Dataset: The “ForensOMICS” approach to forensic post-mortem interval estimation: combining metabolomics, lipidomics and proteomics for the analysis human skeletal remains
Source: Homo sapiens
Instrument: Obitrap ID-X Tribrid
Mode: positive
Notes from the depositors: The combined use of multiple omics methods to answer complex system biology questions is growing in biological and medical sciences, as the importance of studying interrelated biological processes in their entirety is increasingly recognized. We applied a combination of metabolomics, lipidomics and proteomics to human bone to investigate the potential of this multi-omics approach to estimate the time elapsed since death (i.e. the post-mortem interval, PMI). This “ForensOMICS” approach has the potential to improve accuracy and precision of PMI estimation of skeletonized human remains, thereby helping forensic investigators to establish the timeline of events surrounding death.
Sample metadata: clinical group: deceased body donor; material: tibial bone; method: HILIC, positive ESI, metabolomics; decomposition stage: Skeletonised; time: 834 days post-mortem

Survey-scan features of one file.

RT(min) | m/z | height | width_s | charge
8.14 | 628.6891 | 7.7e4 | 4 | -
8.14 | 713.9700 | 7.4e4 | 5 | 2
8.16 | 274.8724 | 2.9e5 | 7 | -
8.16 | 268.1049 | 1.6e5 | 4 | -
8.16 | 230.1491 | 8.3e4 | 5 | -
8.16 | 358.8339 | 7.4e4 | 7 | -
8.17 | 307.1159 | 1.0e5 | 3 | -
8.17 | 354.8158 | 8.3e4 | 7 | -
8.18 | 280.1049 | 3.6e5 | 4 | 1
8.19 | 494.8101 | 1.2e5 | 3 | -
8.20 | 368.1692 | 1.2e5 | 3 | 1
8.20 | 188.0700 | 9.1e4 | 5 | -
8.21 | 247.1281 | 3.4e5 | 5 | 1
8.21 | 364.1973 | 1.5e5 | 3 | 1
8.21 | 327.1766 | 1.5e5 | 5 | -
8.21 | 356.2286 | 1.3e5 | 4 | -
8.21 | 297.1315 | 1.3e5 | 3 | -
8.21 | 491.2371 | 1.1e5 | 6 | 1
8.21 | 455.2242 | 1.0e5 | 5 | -
8.21 | 448.1588 | 8.5e4 | 4 | -
8.21 | 285.0838 | 8.1e4 | 2 | -
8.21 | 406.1845 | 8.1e4 | 3 | -
8.21 | 427.1964 | 7.9e4 | 3 | -
8.21 | 327.2131 | 7.3e4 | 3 | -
8.21 | 519.1952 | 7.2e4 | 6 | -
8.24 | 414.1978 | 9.1e4 | 5 | -
8.25 | 230.1605 | 2.6e5 | 5 | 1
8.25 | 368.2290 | 8.6e4 | 5 | -
8.26 | 481.2398 | 2.4e5 | 5 | 1
8.26 | 410.2030 | 2.3e5 | 6 | 1
8.26 | 146.0920 | 1.4e5 | 5 | -
8.26 | 410.2506 | 1.1e5 | 5 | 1
8.29 | 352.1972 | 1.7e5 | 5 | -
8.29 | 372.2350 | 1.4e5 | 5 | -
8.29 | 777.5418 | 1.0e5 | 11 | 2
8.29 | 444.2233 | 9.6e4 | 4 | -
8.29 | 503.2218 | 9.0e4 | 4 | -
8.29 | 328.2320 | 8.1e4 | 11 | -
8.29 | 386.2031 | 8.0e4 | 3 | -
8.29 | 250.1642 | 7.9e4 | 5 | -
